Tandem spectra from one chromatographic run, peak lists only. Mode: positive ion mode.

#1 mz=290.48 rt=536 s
81.15 18
95.18 13
111.15 14
135.25 18
139.21 13
149.28 14
159.27 55
177.30 100
183.28 20
195.33 31
205.33 22
209.36 75
223.35 37
231.33 14
241.38 23
255.41 44

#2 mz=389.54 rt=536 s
99.14 17
219.32 16
255.37 80
281.38 17
283.39 47
283.41 19
287.42 100
288.43 17
315.45 36
323.47 17
329.48 24
341.46 21
357.50 18
361.53 53
389.55 51
389.58 40
389.67 19
389.71 33

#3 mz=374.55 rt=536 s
115.15 15
219.32 18
229.35 15
233.35 40
237.35 15
247.38 14
257.37 18
265.37 15
275.40 100
279.40 16
289.43 17
297.43 14
307.46 55
315.47 14
325.45 25
374.61 40
374.64 26
374.68 40

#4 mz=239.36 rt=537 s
57.09 12
59.11 95
95.14 11
105.14 100
107.19 11
109.14 6
109.17 14
119.20 12
123.17 7
133.23 13
137.20 9
161.26 20
163.24 70
163.27 10
179.28 28
207.31 17
221.37 13
239.37 17
239.40 15

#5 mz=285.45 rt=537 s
115.15 6
119.20 12
123.20 18
147.23 12
147.26 16
149.21 11
157.26 12
165.25 10
171.29 12
175.29 18
189.31 37
193.31 10
199.31 11
207.34 42
217.34 56
235.37 100
253.39 40

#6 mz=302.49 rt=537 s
115.15 5
121.22 6
123.20 7
135.25 5
147.26 8
149.21 6
171.29 6
175.29 10
189.31 18
193.31 5
199.31 9
207.34 28
217.34 39
235.37 90
253.39 100
254.40 6
261.37 19

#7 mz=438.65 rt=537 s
301.44 25
329.46 29
343.49 48
347.49 26
361.52 45
371.52 51
375.55 33
389.55 71
403.57 83
403.61 28
407.57 27
421.57 31
421.60 100
421.64 24
438.61 26
438.65 53
438.68 13

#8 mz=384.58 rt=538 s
203.31 34
231.33 40
249.36 34
259.35 45
263.39 38
277.38 50
291.41 56
305.40 34
309.44 59
319.43 37
319.47 43
337.46 100
337.50 43
351.49 53
351.53 41
369.52 54

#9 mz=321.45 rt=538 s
145.25 2
173.27 2
201.29 3
215.32 2
217.26 100
218.27 6
229.35 2
243.34 2
243.38 3
261.37 3
261.41 3
289.39 50
289.43 3
290.40 4
303.46 4
321.45 23
321.49 8
321.62 3

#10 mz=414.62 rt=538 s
259.39 34
287.41 41
301.44 35
305.40 31
305.44 40
319.47 68
333.46 44
337.46 34
337.50 41
347.49 71
351.49 30
365.48 42
365.52 98
379.55 100
397.54 42
397.58 76

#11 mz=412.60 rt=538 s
229.35 37
275.40 37
285.39 36
289.43 33
299.42 34
303.42 48
317.45 73
335.48 56
345.48 59
349.51 43
363.50 98
363.54 34
377.53 73
377.57 50
395.56 100
395.60 42
412.69 18

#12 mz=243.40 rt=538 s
71.12 12
81.15 11
91.14 11
95.14 88
99.14 29
105.17 15
107.19 23
109.17 11
133.23 15
147.26 39
151.26 15
165.29 18
175.29 11
193.31 70
211.34 100
225.37 12

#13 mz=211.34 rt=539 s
69.10 3
71.12 12
79.13 10
81.11 6
81.15 17
91.14 15
93.16 10
95.14 100
97.16 21
105.17 14
109.17 12
133.23 21
135.21 13
137.23 11
151.26 28
179.28 19
193.31 25
211.34 35

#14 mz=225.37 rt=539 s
81.15 15
85.04 7
91.14 13
93.16 11
95.14 100
97.16 16
105.17 14
109.17 14
114.08 3
118.10 8
133.23 15
135.21 11
144.14 4
147.26 18
151.26 13
162.13 3
162.17 3
165.25 9
165.29 10
175.29 10
193.31 28
225.37 12

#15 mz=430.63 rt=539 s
275.40 40
289.39 37
303.42 58
317.45 40
321.45 55
331.45 39
335.48 61
349.47 43
353.51 58
363.50 72
367.54 36
381.50 34
381.53 100
395.56 78
395.60 36
413.59 61
430.72 29

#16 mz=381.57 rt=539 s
93.16 15
217.34 15
243.38 16
287.41 14
303.46 22
305.44 17
319.47 19
333.46 20
347.49 22
347.53 21
349.51 17
365.52 36
365.56 19
381.53 24
381.57 14
381.62 100

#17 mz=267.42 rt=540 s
55.07 4
93.16 20
95.14 20
95.18 15
97.16 33
101.12 5
123.20 18
133.23 18
135.25 18
151.23 16
151.26 20
189.31 29
193.31 29
207.34 100
217.34 55
235.37 87
249.40 15
267.42 90

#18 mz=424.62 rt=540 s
287.41 33
297.41 31
301.44 36
315.43 35
329.46 55
347.49 55
357.49 45
361.52 33
375.52 65
375.55 33
389.55 75
389.58 47
393.54 31
407.57 100
407.61 47
424.62 37
424.65 17
424.73 13

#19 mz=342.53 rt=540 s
83.13 13
105.17 29
163.24 23
165.25 18
187.30 18
191.26 12
205.33 17
215.32 20
233.35 20
247.38 30
261.37 16
271.34 6
275.40 42
293.43 100
294.43 15
307.46 18
325.49 32

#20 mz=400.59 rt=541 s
249.32 92
265.37 57
275.36 45
275.40 50
293.39 61
293.43 60
303.42 47
307.42 42
307.46 74
325.45 65
335.44 42
335.48 77
353.47 79
353.51 100
367.54 86
385.53 49

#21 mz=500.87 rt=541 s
117.21 100
175.31 55
233.41 26
373.53 12
387.56 12
391.53 11
401.56 10
405.56 12
405.59 12
419.59 13
433.58 13
433.62 21
447.65 11
451.61 19
451.64 20
459.65 6
465.64 14
465.67 28
465.71 8
466.68 8
483.67 10
483.70 14
483.83 43
484.71 6
484.84 19
500.82 8
500.88 10

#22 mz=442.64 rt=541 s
287.41 38
315.43 48
329.46 35
333.46 42
347.49 69
351.49 31
365.52 53
375.52 67
375.55 37
379.55 36
393.54 100
393.58 34
407.57 85
407.61 51
425.60 87
425.64 32
442.73 21

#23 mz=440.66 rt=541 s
313.45 37
327.48 34
331.48 35
345.48 32
345.51 56
363.50 36
363.54 38
373.53 75
377.53 34
377.57 38
391.53 66
391.56 83
405.56 56
405.59 100
423.58 65
423.62 84
440.66 32

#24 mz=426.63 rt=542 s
271.40 29
299.42 40
303.42 27
313.45 32
317.45 37
331.48 61
349.47 29
349.51 48
359.50 59
363.54 37
373.53 26
377.50 28
377.53 80
391.56 85
409.56 36
409.59 100

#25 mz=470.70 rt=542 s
173.54 37
301.44 32
343.49 43
357.52 37
375.52 43
375.55 50
389.54 35
403.54 37
403.57 82
407.57 34
417.60 38
421.57 83
421.60 82
435.60 56
435.63 100
435.67 24
453.62 51
453.66 63
470.70 19

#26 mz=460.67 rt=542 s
205.29 40
245.36 35
291.41 39
301.41 41
305.44 40
315.43 43
319.43 47
333.46 67
347.49 42
351.49 34
361.49 56
365.52 67
379.51 55
393.54 89
411.57 100
425.60 77
460.66 52
460.69 40
460.76 35

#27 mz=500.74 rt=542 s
115.19 10
117.21 100
173.54 7
175.31 58
233.41 28
291.51 8
309.53 6
373.53 6
391.56 7
405.59 6
419.59 7
433.58 8
433.61 10
451.61 10
451.64 8
465.64 8
465.67 13
466.68 6
482.79 8
483.67 5
483.71 4
483.83 52
484.84 8
500.82 18
500.88 12

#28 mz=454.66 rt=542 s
299.42 13
317.45 11
331.48 12
345.48 12
359.51 19
359.54 12
377.53 21
387.53 19
387.56 17
391.56 14
401.59 11
405.56 30
405.59 14
419.59 26
419.62 27
437.61 31
437.65 19
454.66 13
454.69 6
454.75 100

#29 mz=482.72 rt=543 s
355.51 35
369.54 34
373.53 36
387.53 33
387.56 57
397.56 36
405.56 43
405.59 37
415.55 32
415.59 71
429.65 25
433.58 59
433.62 77
447.61 36
447.64 100
447.68 41
448.65 46
465.64 49
465.67 81
465.71 22
466.68 26
482.68 19
482.72 38

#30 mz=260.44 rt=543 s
55.07 18
57.09 27
69.14 30
85.11 4
101.12 58
107.19 17
111.15 39
111.23 49
112.16 23
115.15 18
119.20 24
137.23 37
147.26 25
150.25 40
165.29 63
175.29 29
183.32 25
193.31 100
196.30 38
211.34 67

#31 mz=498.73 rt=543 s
173.54 34
371.52 51
385.55 36
389.55 51
403.57 69
407.57 33
417.57 31
421.57 32
421.60 33
431.60 68
431.63 43
435.63 30
445.63 33
445.66 38
449.59 34
449.63 83
449.66 31
450.63 35
463.65 89
463.69 49
464.66 43
464.70 18
481.68 64
481.72 26
481.78 54
482.69 34
498.81 28
498.89 100

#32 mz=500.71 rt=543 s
115.19 9
117.21 100
175.31 48
233.41 28
291.51 10
309.53 10
387.56 6
405.59 9
415.59 6
419.58 7
433.58 8
433.61 13
433.65 4
447.64 9
451.61 15
451.64 15
465.64 9
465.67 14
466.68 3
482.79 5
483.66 7
483.70 7
483.83 54
484.67 4
484.84 6
500.81 8
500.88 8

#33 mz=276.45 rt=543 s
67.12 3
93.16 3
107.19 9
111.15 83
115.19 3
121.22 18
131.22 14
143.21 3
149.24 82
161.24 3
167.27 3
177.27 18
181.30 16
195.29 100
227.35 80
259.41 5

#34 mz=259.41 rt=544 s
67.12 6
79.13 7
93.16 9
107.19 15
111.15 100
115.19 4
121.22 29
131.22 17
143.21 4
149.24 98
167.27 4
177.27 18
181.30 16
195.29 70
227.35 14
259.39 5

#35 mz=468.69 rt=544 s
313.45 33
341.48 34
355.51 29
359.51 38
373.53 61
377.53 29
387.53 32
391.56 40
401.56 55
401.59 29
405.59 33
415.59 29
419.55 34
419.59 91
433.62 96
433.65 53
451.64 100
451.68 32
468.65 19
468.69 36
468.73 15

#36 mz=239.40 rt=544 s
57.09 29
81.15 42
93.16 29
105.14 22
107.19 26
109.17 28
119.20 28
121.22 25
123.17 23
133.23 47
135.21 61
161.26 44
163.27 100
179.28 47
207.31 53
211.38 43
239.36 39
239.40 97

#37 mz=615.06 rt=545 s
121.18 1
123.20 2
125.18 1
133.23 1
135.21 1
155.22 1
159.24 1
167.24 1
167.27 1
169.25 1
173.53 2
173.54 8
174.51 1
221.33 1
241.90 1
285.83 1
289.43 1
322.81 1
455.59 1
547.76 1
548.73 2
566.75 1
579.00 1
580.82 2
597.03 12
597.87 1
598.04 6
615.06 100

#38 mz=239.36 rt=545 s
81.15 24
95.18 20
105.14 11
105.17 23
119.20 26
123.17 31
133.23 38
135.21 71
145.24 18
161.26 41
163.27 100
179.25 17
179.28 42
189.28 23
207.31 41
225.34 18
239.36 31
239.40 34

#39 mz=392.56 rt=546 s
149.17 5
255.35 6
273.38 5
283.41 6
297.44 8
301.44 7
315.43 5
315.47 12
329.50 8
333.46 6
333.50 6
343.49 9
357.52 8
361.52 9
375.52 7
375.55 18
392.60 100
392.67 7

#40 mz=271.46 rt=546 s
69.14 22
83.17 14
95.18 20
107.19 23
109.21 80
115.19 14
119.20 22
121.22 12
133.23 15
149.28 100
187.30 17
189.35 37
207.38 14
217.37 25
235.40 18
253.43 21

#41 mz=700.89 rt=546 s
85.11 9
103.14 45
113.14 100
114.14 4
131.16 8
146.85 2
149.19 2
163.22 8
173.54 3
243.29 35
244.30 4
261.32 6
293.38 4
359.42 4
391.48 9
392.48 2
423.54 4
700.97 2

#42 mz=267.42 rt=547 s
69.14 11
93.16 17
95.18 13
97.16 30
111.19 9
123.20 14
129.22 9
139.21 12
151.23 16
151.26 16
189.31 22
193.31 30
207.34 100
217.34 43
235.37 87
267.42 81

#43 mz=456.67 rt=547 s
329.46 39
333.46 30
343.49 43
347.49 44
361.52 55
365.52 33
371.52 30
375.52 37
379.55 44
389.54 75
407.54 39
407.57 100
421.60 74
421.64 36
439.60 31
439.63 66
456.68 17

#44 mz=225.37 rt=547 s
55.07 3
57.09 50
67.12 16
81.15 20
85.04 13
91.14 17
93.16 20
95.14 32
95.18 43
105.17 19
109.17 100
114.08 3
118.10 12
119.20 26
137.23 43
144.14 4
147.26 25
151.23 27
161.29 16
162.13 6
162.17 5
165.29 35
193.31 59

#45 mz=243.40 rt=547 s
55.07 7
57.09 43
81.15 33
93.16 40
95.14 24
95.18 44
113.17 24
119.20 25
123.20 23
147.26 52
161.29 90
165.29 77
171.29 24
179.32 52
189.31 31
193.31 58
243.40 100

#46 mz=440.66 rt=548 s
229.37 39
331.48 34
345.48 37
345.51 65
359.54 32
363.50 38
363.54 33
373.53 69
377.53 34
377.57 34
391.53 54
391.56 91
405.56 36
405.59 100
423.58 60
423.62 82
440.67 28
440.77 16

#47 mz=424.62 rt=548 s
301.44 37
315.44 36
329.46 48
347.49 56
357.49 43
361.52 42
375.52 95
375.55 34
389.55 73
389.58 53
392.61 40
393.54 35
407.57 100
407.61 52
424.58 51
424.62 44
424.66 24
424.71 91

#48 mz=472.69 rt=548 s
173.54 41
303.42 37
317.45 39
331.45 35
345.48 60
363.50 52
377.53 72
391.53 49
395.56 49
405.56 77
405.59 50
423.58 100
423.62 41
424.59 36
437.61 97
437.65 55
455.64 52

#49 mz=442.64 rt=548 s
275.40 30
303.42 35
317.45 42
331.48 32
335.44 31
335.48 38
345.48 47
349.51 49
353.51 33
363.50 36
367.54 37
377.53 85
395.53 54
395.56 100
409.59 81
427.62 51

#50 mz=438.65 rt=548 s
283.41 32
301.44 27
315.47 36
325.47 29
329.46 36
343.49 72
357.52 29
361.52 50
371.52 38
375.55 47
389.55 77
403.57 85
403.61 33
421.60 100
438.61 30
438.65 40

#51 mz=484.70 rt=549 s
173.54 17
229.37 100
329.46 18
375.52 21
389.55 21
389.58 18
399.58 17
403.54 16
407.57 20
417.57 30
417.60 32
421.60 16
431.63 17
435.60 44
435.63 29
449.63 34
449.66 40
467.65 35
467.69 23
468.66 11
484.73 8

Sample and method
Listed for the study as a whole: Synechococcus, environmental samples
Acquired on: Orbitrap ID-X
Preparation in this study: Solid-phase extraction (PPL) of marine DOM and algal extracts; LC-MS/MS on Orbitrap ID-X, positive mode, data-dependent MS2.
Extract: PPL solid-phase extraction
Method: Orbitrap ID-X, positive mode, MS2
Title: DOM Interlab-LCMS 2021 - lab13
Keywords: DOM, Interlab study
MassIVE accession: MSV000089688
